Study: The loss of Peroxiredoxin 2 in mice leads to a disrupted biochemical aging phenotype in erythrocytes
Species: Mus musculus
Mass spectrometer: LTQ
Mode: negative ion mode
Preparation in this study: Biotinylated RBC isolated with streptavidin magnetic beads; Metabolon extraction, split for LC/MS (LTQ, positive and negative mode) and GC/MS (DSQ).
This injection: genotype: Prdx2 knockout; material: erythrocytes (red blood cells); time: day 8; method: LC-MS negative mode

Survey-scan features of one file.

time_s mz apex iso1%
12 244.4 1.8e3 -
13 222.3 1.4e3 -
16 316.8 2.1e3 -
16 120.3 3.1e3 -
18 330.7 1.5e3 -
19 156.3 2.9e3 -
21 328.5 2.0e3 -
21 392.8 1.4e3 -
21 363.7 1.8e3 -
30 120.2 2.8e3 -
32 287.0 2.8e3 28
32 552.9 1.4e3 -
33 604.8 7.0e3 -
33 154.1 2.7e3 -
33 324.9 2.4e3 -
33 343.0 2.3e3 -
33 236.7 1.4e3 -
33 574.7 2.3e3 -
33 399.1 1.5e3 -
34 432.8 7.5e3 -
34 335.0 3.6e3 -
34 716.5 2.1e3 -
34 274.1 1.5e3 -
34 293.2 1.5e3 -
34 371.0 1.4e4 11
34 191.1 1.3e4 12
34 352.9 1.1e4 -
34 309.0 4.9e3 -
34 291.0 4.4e3 -
34 538.5 3.5e3 -
34 370.3 3.3e3 -
34 376.8 3.1e3 -
34 556.8 1.4e3 -
35 522.1 9.8e3 -
35 275.1 2.8e3 -
35 579.1 2.4e3 -
35 300.9 2.0e3 -
35 338.2 1.2e4 -
35 261.2 3.2e3 -
35 434.7 1.8e3 -
